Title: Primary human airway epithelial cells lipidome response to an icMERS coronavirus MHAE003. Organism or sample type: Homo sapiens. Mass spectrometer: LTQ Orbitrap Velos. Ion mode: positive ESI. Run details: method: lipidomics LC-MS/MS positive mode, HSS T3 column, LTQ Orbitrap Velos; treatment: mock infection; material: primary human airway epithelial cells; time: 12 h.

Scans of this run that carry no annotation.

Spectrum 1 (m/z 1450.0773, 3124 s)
706.7230 72
707.7181 3
720.7090 12
743.7719 2
744.7937 100
745.8871 1
758.7664 11
830.0194 2
889.9309 5
927.9717 7
1391.4341 5

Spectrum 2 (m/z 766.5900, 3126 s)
184.1673 3
346.3329 4
377.4204 11
390.4716 3
500.3990 2
578.9946 2
579.7298 7
580.7799 5
581.8020 9
583.6848 11
594.8130 2
603.7749 4
607.5902 2
625.7875 20
668.3684 2
703.8737 2
707.6316 100
708.7578 70
739.8052 2
747.6594 3
748.8044 15
749.7592 18

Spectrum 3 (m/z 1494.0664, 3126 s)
493.9008 4
704.8456 4
706.7079 100
707.6935 41
708.7749 15
709.7736 5
714.9454 6
721.6848 12
728.8090 10
786.9525 10
787.9248 14
788.9379 52
789.8958 36
800.8932 4
801.7090 8
802.8945 15
804.3568 6
971.8541 6
1435.5214 9
1436.6901 6
1462.5653 5
1477.3295 7

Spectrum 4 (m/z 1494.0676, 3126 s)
706.7841 100
707.7977 49
708.7357 22
709.9178 21
720.7194 11
721.8971 20
763.8369 12
784.8088 13
785.7595 11
786.8903 56
787.8225 69
788.9363 45
789.9929 7
791.7825 9
800.9000 18
801.9998 24
803.0189 9
889.8928 24
891.8887 8
952.9948 9
1422.6747 9
1434.4034 11

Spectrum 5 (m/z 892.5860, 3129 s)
417.4888 14
587.8619 34
597.6356 13
601.7634 24
603.8868 15
615.8174 12
647.7418 12
652.7634 17
707.9186 31
722.6879 17
753.0300 12
761.8999 17
780.0487 13
780.9360 26
785.3086 13
817.0155 15
847.9370 20
860.9635 19
874.2096 22
874.9973 100
875.9908 14
884.3245 11

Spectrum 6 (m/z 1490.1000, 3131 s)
706.7371 66
707.7352 72
708.8011 14
720.8475 9
721.8346 10
722.8657 2
757.9424 1
781.7976 1
782.7926 79
783.8129 100
784.7986 27
791.8794 1
796.7634 12
797.8171 11
798.8967 4
889.8800 3
890.8875 6
965.9868 4
966.9579 5
967.8889 2
1430.3794 6
1431.5149 3

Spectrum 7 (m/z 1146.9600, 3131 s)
309.7766 7
323.3404 13
501.6569 13
514.5437 11
544.8065 13
569.6585 10
585.5305 9
665.2836 9
706.8531 62
707.8516 31
890.9806 9
895.1277 11
923.3640 10
1008.3188 9
1035.0837 100
1044.3840 9
1051.4138 10
1073.0481 10
1087.2993 23
1100.3492 16
1129.2533 26
1132.2631 10

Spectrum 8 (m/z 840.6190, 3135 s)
184.1090 31
502.5995 6
585.6912 4
614.8254 5
653.7330 15
654.8976 17
655.8406 100
706.8508 4
707.7297 16
708.7811 14
709.7994 42
728.0736 5
728.9299 6
780.8370 5
781.9006 7
782.9329 15
795.0341 3
804.9181 6
808.8162 5
821.9030 3
822.9385 32
823.7531 3

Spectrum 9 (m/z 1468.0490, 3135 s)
706.7509 81
707.7751 61
708.8381 24
709.8654 9
711.0780 5
720.7642 16
721.8812 5
728.7130 5
757.7565 6
758.8093 6
759.7998 12
760.8163 67
761.8313 85
762.8938 100
763.8906 4
775.9127 20
776.9220 10
890.0336 5
890.9358 5
944.9385 5
1408.2716 5
1409.5522 8

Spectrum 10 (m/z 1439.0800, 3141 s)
706.7834 94
707.7717 44
708.7888 12
709.7493 2
720.7989 13
721.8066 7
722.8212 2
730.8057 10
731.8353 20
732.8132 100
733.7838 36
745.8027 2
746.8361 15
747.8656 5
791.8732 2
889.8616 6
890.8717 3
915.0079 2
915.9087 6
916.9009 2
1379.3923 6
1380.4163 4

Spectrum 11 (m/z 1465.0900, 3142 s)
706.7704 59
707.7786 84
708.7791 49
709.7563 6
720.7821 8
721.7880 13
722.8296 8
732.7947 14
733.7938 7
756.8401 47
757.8245 100
758.7865 73
759.7585 14
770.8331 8
771.7964 14
772.8074 12
890.8732 5
891.9086 4
940.9181 5
941.9188 8
1405.4570 9
1406.4711 4

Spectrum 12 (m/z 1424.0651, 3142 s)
690.8933 1
706.7753 100
707.7327 11
708.8025 2
716.7650 13
717.9113 20
718.7889 86
719.8206 2
720.8051 15
721.9203 3
730.8781 1
731.8790 2
732.7998 13
733.7454 1
791.9210 1
803.9325 2
889.8838 8
890.8409 2
901.9026 6
903.8740 1
1364.5563 1
1365.4363 6

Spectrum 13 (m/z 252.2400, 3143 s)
138.1800 100
140.1678 64
140.9226 2
149.1301 1
153.1975 88
154.0779 3
166.1460 4
193.2499 1
196.2364 1
235.2418 3

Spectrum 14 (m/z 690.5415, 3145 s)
184.1572 100
184.8314 14
185.9672 1
449.5273 1
547.7728 3
548.7498 5
549.7328 20
630.8221 1
671.8790 3
672.8990 5

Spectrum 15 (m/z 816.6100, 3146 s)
184.1353 43
184.9907 2
475.4409 2
476.5538 1
477.3726 1
478.4655 2
528.5496 1
561.7980 6
603.7637 2
629.7706 11
630.8387 18
631.7967 100
632.8651 2
675.8859 1
718.9008 1
731.7758 8
757.7423 1
758.8264 2
780.9448 1
798.7812 12
799.8676 1

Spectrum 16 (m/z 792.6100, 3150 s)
184.1772 15
522.6395 8
552.5314 4
591.7942 4
604.7763 13
605.7761 44
606.7545 31
607.7563 100
608.4863 4
609.6514 5
634.7556 6
651.8623 20
707.8654 20
721.7122 4
732.9580 10
733.7769 29
734.8550 19
736.7397 5
756.8180 6
757.8893 4
760.8453 7
774.9158 82

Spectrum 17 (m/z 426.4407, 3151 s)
100.0472 2
112.8712 2
129.0593 2
136.9007 2
142.1229 5
196.9888 2
254.9337 2
262.9185 2
267.8183 2
272.2931 3
300.3252 9
310.3083 5
327.3797 4
354.3713 4
366.3716 9
370.4015 3
382.4026 2
396.4195 17
398.4303 4
406.3735 2
408.4194 100

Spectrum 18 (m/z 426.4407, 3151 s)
169.1969 7
224.1032 8
270.2914 8
323.7828 4
326.6640 13
329.3531 7
338.6517 15
353.2712 6
370.0520 26
370.6874 100
391.6537 31
392.6858 9
396.7854 85
398.6753 44
410.4982 13
412.2847 4

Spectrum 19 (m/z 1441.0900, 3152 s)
706.7556 56
707.7671 96
708.7596 71
709.7560 16
720.7946 8
721.7575 16
722.7712 11
723.7827 3
732.8312 62
733.7818 100
734.7894 82
735.7742 15
746.7317 7
747.8130 20
748.8054 10
793.8997 3
819.8746 2
890.9669 7
916.8773 7
917.8552 6
1381.4335 11
1382.3635 4

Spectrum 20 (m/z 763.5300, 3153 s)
93.9731 3
98.0903 3
128.9395 3
145.0335 3
184.0730 100
185.0767 14
188.9671 3
265.9598 4
332.9160 3
392.9678 3
453.9376 4
456.1440 3
536.2224 3
551.7795 3
565.5560 4
578.5209 35
620.1902 3

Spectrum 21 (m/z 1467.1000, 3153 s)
732.8403 60
733.7810 100
734.7544 66
735.7299 9
746.8074 9
747.7800 17
748.7729 10
749.8363 2
818.8711 1
915.8810 3
916.9141 7
917.8796 5
1406.7827 1
1407.4180 5
1408.5155 2

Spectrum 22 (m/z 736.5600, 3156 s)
124.9996 2
127.0042 1
184.0731 100
185.0767 41
186.0774 44
187.0808 11
188.0818 2

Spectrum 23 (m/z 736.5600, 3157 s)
184.1430 100
185.1567 60
186.1445 74
187.1609 14
188.2234 3
395.4430 1
422.5070 2
498.7608 1
526.6288 1
549.8685 2
551.8990 2
595.8299 12
624.7633 3
672.4415 1
677.8246 3
678.7917 1
680.6862 2
692.7852 2
693.7587 7
698.8386 1
718.8988 7
719.7605 1

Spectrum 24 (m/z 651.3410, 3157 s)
184.2186 4
322.1796 28
323.0341 2
519.7761 2
537.5052 2
538.5956 2
539.4554 2
591.8186 3
592.6827 2
593.6106 8
594.6398 24
595.5794 34
605.7313 2
615.8270 2
632.1880 2
632.9261 15
634.3561 100
635.3925 1

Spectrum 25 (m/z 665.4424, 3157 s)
100.0677 5
121.1085 4
167.7914 4
184.0729 100
185.0763 12
216.0485 4
281.6985 5
325.9146 4
368.2539 5
496.2668 6
538.0007 4
543.4557 4
552.3484 4
553.3371 8
665.4385 15

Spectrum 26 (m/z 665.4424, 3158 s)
184.1158 34
524.8916 5
538.1274 5
548.8106 5
553.4874 14
567.1351 6
577.7974 5
605.5598 12
606.7839 10
607.7561 15
608.6110 28
609.6082 100
619.8243 6
620.9124 7
629.8155 9
630.8903 5
631.9860 6
632.8396 6
633.8046 4
646.8054 48
647.8027 97
648.9094 22

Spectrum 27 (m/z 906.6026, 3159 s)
294.3402 9
308.2812 11
332.3197 9
587.7841 10
627.9918 13
629.8994 21
646.8387 10
688.0864 10
693.9896 9
707.8960 13
720.7042 16
733.7560 13
793.9138 9
808.2365 13
808.8754 26
845.9755 11
848.0630 15
853.6969 9
871.8558 25
874.9014 17
888.9340 100
890.0432 15

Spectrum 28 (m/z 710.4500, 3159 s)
154.1271 4
170.8426 5
184.0730 100
185.0767 33
186.0774 42
187.0805 16
207.0078 5
244.9106 5
252.9286 4
256.7181 5
284.9662 4
319.0137 4
417.0497 4
426.2992 5
441.2619 4
487.2129 5
493.4753 5
622.9128 4

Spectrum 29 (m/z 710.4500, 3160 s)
184.1245 100
185.1060 58
186.1250 49
187.1131 4
357.3535 8
378.1116 2
569.6796 4
577.7822 3
590.1467 2
594.8081 2
598.6443 3
635.5497 4
647.6307 7
649.8419 3
650.8617 7
651.8333 3
652.9041 5
653.6139 10
654.6833 7
691.8019 7
692.8190 22
693.7472 4

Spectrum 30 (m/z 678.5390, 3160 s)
184.1291 100
184.8434 13
565.5734 1
566.6505 2
621.6275 3
622.6223 14
659.7519 3
660.8946 7
661.7410 2

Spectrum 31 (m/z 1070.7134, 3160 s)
540.6024 1
548.6930 2
566.7869 19
584.7474 100
585.7659 2
744.8104 1
746.2471 6
746.8662 19
747.6805 1
756.7979 3
757.8302 6
907.5952 3
908.8842 49
910.0815 2
913.0374 1
929.1401 2
958.1063 1
1034.3123 1
1052.1401 2
1053.1427 9

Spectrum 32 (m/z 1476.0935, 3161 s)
706.8080 3
719.8223 1
731.6196 2
732.7896 100
733.8849 3
742.9813 3
743.9713 4
744.8141 92
745.7245 3
746.7889 12
758.8194 14
770.8029 4
817.9209 1
830.0310 1
868.8232 1
915.9019 5
927.9227 5
1110.5623 3
1417.4448 6

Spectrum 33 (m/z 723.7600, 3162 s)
184.1663 67
185.1915 23
354.7440 8
538.7767 12
577.6937 9
582.8774 10
611.7238 10
622.6721 10
625.7115 11
636.5818 9
647.7067 9
663.9546 17
664.7856 12
665.8409 23
667.7496 48
677.6250 22
678.5930 100
679.5444 9
691.2378 9
705.7590 94
706.6801 52
723.7684 61

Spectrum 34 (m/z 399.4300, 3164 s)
106.9229 26
159.9097 20
171.1127 64
199.0720 100
203.1393 30
299.1595 57
320.2794 27
328.9267 23
381.3216 36

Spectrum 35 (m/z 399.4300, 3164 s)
129.1409 3
155.1497 2
185.1255 3
199.1986 9
203.2471 5
219.2636 2
231.2930 8
255.1473 19
255.8789 6
266.2574 2
269.3201 4
271.3131 3
273.3331 12
275.3057 3
280.2541 2
283.2804 2
287.1718 4
299.3202 100
327.3821 3
353.8000 16
363.4354 7

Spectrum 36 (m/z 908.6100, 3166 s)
429.3162 14
514.6187 9
532.7009 11
584.8604 100
603.7600 52
608.6772 12
629.8792 9
692.1465 14
701.8088 14
722.8324 50
746.7019 20
754.9609 18
796.2010 13
811.1578 11
836.7355 12
853.0706 10
862.7924 12
872.2897 9
873.1581 12
877.1720 16
891.1304 38
892.1348 18

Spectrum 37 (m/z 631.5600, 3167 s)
145.1772 13
177.1848 20
178.2224 16
268.2865 26
271.3145 27
272.3234 38
289.3279 23
290.3512 13
341.4126 43
345.3891 55
346.3787 92
347.3703 44
519.6194 17
556.7568 14
557.6565 18
573.6815 14
574.9998 15
575.7612 23
587.9142 11
595.8527 12
612.9081 15
613.7633 100

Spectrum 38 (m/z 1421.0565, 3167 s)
496.3917 3
688.7137 100
689.7465 65
702.7672 9
703.9191 11
706.7961 6
714.8641 6
731.8175 4
732.8123 91
733.7551 56
734.8268 6
746.9013 24
747.7600 5
786.7045 4
818.8331 4
845.6475 4
871.9469 11
916.8586 5
1048.5734 3
1130.1597 5
1362.3945 7
1403.5114 3

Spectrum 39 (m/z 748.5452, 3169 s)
184.2054 83
200.0185 19
410.4722 11
483.4934 6
503.7156 9
530.6722 7
563.7957 86
565.8270 26
567.3719 7
607.7900 42
608.4900 6
616.5793 14
649.7935 11
661.7725 37
672.9760 10
676.7770 7
688.7592 46
689.7928 100
690.9241 12
713.8807 22
729.8774 17
730.8751 88

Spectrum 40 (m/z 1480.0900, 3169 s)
496.4511 2
732.8368 45
733.9459 15
734.7649 14
735.7069 8
744.8339 5
745.7772 11
746.8689 30
747.9003 26
748.7942 100
749.7856 3
755.7408 2
759.8159 3
760.8298 3
761.9045 2
762.8755 4
777.9863 2
916.0521 2
930.6176 4
932.0248 4
1421.4729 9
1424.2920 2

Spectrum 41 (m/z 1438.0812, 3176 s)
704.8333 2
705.8234 9
706.7444 80
707.6825 2
720.8407 11
732.7417 100
733.7007 7
734.7009 1
746.7667 13
791.9753 1
817.9464 2
889.7280 4
915.8439 13
916.8763 3
917.8716 1
1379.4193 5

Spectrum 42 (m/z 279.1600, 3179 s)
149.0760 18
205.1158 100
261.3164 2

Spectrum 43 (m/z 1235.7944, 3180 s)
660.1909 18
707.8174 14
732.7687 38
756.9448 37
760.8965 16
825.1143 26
849.0428 13
1011.0905 13
1012.1465 31
1081.5037 40
1106.1960 27
1123.3335 100
1124.2262 69
1148.1660 22
1162.7458 22
1174.7227 48
1193.0156 15
1204.2981 31
1217.2618 24
1219.6935 14
1227.0833 30
1233.5836 21

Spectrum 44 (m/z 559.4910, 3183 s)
293.3164 2
405.4962 13
447.5027 100
448.1519 7
502.8507 2
541.6721 4
544.6252 10

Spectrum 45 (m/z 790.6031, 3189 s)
184.2086 3
603.7839 8
604.8748 14
605.8434 69
606.6089 1
670.1775 1
732.7699 100
733.9028 3
772.9701 2

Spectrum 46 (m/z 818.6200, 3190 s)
116.0347 3
142.1225 11
162.1357 3
184.0731 100
185.0770 14
186.0772 7
246.0889 9
346.2628 3
364.1325 4
391.7740 4
436.0613 3
558.1857 4
569.4808 4
569.5129 4
637.5728 4
670.5021 4
682.6932 3
815.5530 3

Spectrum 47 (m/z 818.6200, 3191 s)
184.0836 33
185.1937 13
412.6768 9
480.7853 11
518.6099 15
561.7866 9
627.8849 7
631.8849 13
632.9886 18
633.8619 72
663.9779 8
677.7772 26
732.8728 18
733.8866 100
747.9380 16
758.8162 18
760.0656 23
760.8798 28
782.9589 12
783.9045 8
800.9692 53
801.8986 27

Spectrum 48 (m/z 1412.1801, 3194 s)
705.7974 72
706.7919 100
707.7756 25
708.5217 1
719.8744 2
720.9167 5
758.8692 3
888.8875 32
889.9052 59
890.8745 24
1353.5061 1

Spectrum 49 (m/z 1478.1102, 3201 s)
716.7808 1
717.9529 2
718.8381 3
719.9769 4
720.8063 79
732.8372 9
733.8828 6
734.8329 13
744.8411 6
745.8712 6
746.8202 3
758.8186 100
759.7831 5
760.8105 2
772.8340 15
773.7416 1
844.0348 2
844.9854 1
903.9620 5
941.9609 8
942.8719 2
1419.3169 6

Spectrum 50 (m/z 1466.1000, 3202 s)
705.9489 2
706.8082 5
707.7675 5
732.7756 87
733.7742 100
734.7527 22
746.8106 12
747.7933 16
748.8542 3
758.8580 5
759.8917 8
760.8619 4
817.9371 1
818.9197 1
915.9375 5
916.8754 7
917.9183 2
941.9342 2
942.9169 5
943.8969 4
1406.4113 5
1407.4910 3

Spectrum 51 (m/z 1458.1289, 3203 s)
308.0965 11
576.7134 2
577.9313 4
666.9386 3
706.6812 3
714.8280 3
718.9388 2
719.6532 3
732.8902 5
733.8459 5
735.8342 4
754.9980 6
758.7073 8
882.8519 100
883.8138 76
942.1476 3
1075.4742 3
1104.6957 5
1304.0474 3
1327.0659 5
1398.4968 5
1426.7708 4

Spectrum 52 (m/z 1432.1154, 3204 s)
308.1563 11
674.1365 4
691.6965 6
700.7849 4
714.5494 4
727.7769 19
732.7572 6
742.9054 8
758.8865 36
759.7644 64
760.7773 13
856.8240 96
857.8319 100
882.8226 87
883.8363 85
884.8496 6
918.9585 5
941.4541 4
1017.7296 4
1215.0922 5
1320.3340 4
1414.1155 10

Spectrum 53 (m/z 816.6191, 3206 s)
208.2663 2
629.7699 8
630.8010 22
631.8622 100
632.7189 7
674.7888 2
702.8723 1
719.0038 2
758.7896 27
798.9301 5

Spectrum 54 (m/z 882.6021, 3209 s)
306.3734 12
308.1846 100
559.8278 9
604.7155 8
613.8008 10
623.7069 10
626.7869 12
627.7271 8
696.7982 81
697.8164 18
706.8705 11
727.2334 10
759.9939 11
769.9023 14
771.0051 15
783.9752 10
786.6746 13
822.8882 33
824.7970 11
827.0533 9
847.1180 10
848.8424 12

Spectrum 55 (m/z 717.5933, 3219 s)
184.1282 100
575.7823 3
576.7211 4
698.9398 1
699.8322 18

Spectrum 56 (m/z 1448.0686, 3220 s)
498.6825 5
690.9810 17
715.3652 10
716.8082 100
717.5991 7
724.8191 4
729.8091 6
730.9230 21
732.0724 8
732.8530 72
733.9057 14
746.9337 18
758.7648 64
759.8097 4
772.8882 8
916.0010 6
1161.5829 6
1270.1686 4
1318.4143 4
1389.5712 12
1405.6609 6
1414.9087 4

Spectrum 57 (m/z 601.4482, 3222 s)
398.6850 5
413.6645 5
414.6673 7
428.7194 34
429.6967 18
442.6500 13
456.7403 7
459.5626 9
469.9643 6
470.8058 8
475.5225 23
489.6588 6
540.7689 5
543.8040 10
544.7145 8
545.6609 18
564.7791 15
565.8389 12
566.8602 8
582.7936 83
583.7479 100
584.6969 20

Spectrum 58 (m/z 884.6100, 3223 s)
298.3383 11
308.2671 25
309.2319 12
310.2746 18
352.2819 11
548.6290 12
577.8937 10
578.7087 9
587.8199 30
604.9166 11
629.7438 30
660.7261 12
690.7551 85
699.8721 10
745.9336 18
747.0100 16
772.8330 30
824.6735 21
826.8556 81
852.9081 41
866.8448 100
867.8951 15

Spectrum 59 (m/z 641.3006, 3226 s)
268.0012 4
340.2588 18
557.7578 2
584.5735 2
585.6439 6
622.0368 2
623.1320 10
624.3755 100
625.2903 1

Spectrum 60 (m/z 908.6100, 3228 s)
332.3237 10
434.4831 11
584.8406 100
603.7216 20
604.9010 10
605.7550 17
624.5978 9
633.8887 13
648.8162 12
722.7722 69
734.8453 11
746.9817 19
775.1370 16
779.5039 8
804.8236 12
848.9619 9
850.0721 10
863.9531 19
876.4044 10
890.3727 12
891.0114 59
892.0326 16

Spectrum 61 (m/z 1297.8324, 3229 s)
538.8949 3
539.7836 3
540.8339 6
624.5594 2
732.7186 3
748.2615 4
758.0190 6
758.8096 100
759.8800 47
760.8287 11
845.0564 2
959.9412 3
966.2363 4
978.0901 5
1001.5033 4
1007.2910 4
1104.3352 4
1131.1670 2
1139.9883 2
1185.1949 2
1248.9991 5
1281.1267 3

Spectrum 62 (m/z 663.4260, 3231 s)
106.9214 3
107.8797 3
108.8673 3
125.1575 3
159.8785 3
184.0737 9
217.7919 3
238.0179 2
247.9511 4
264.2693 3
307.2618 15
308.2657 11
309.2790 8
350.3082 3
424.1794 3
439.2015 14
495.2649 91
522.5229 58
550.3148 8
551.3279 100
606.3820 8
607.3918 50

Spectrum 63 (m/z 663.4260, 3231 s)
522.7101 24
523.5674 1
533.6090 2
534.6921 2
550.6126 3
551.5562 11
603.7975 1
605.0613 1
605.6804 4
606.6674 16
607.6068 100
609.0007 1
644.7576 4
645.7509 7
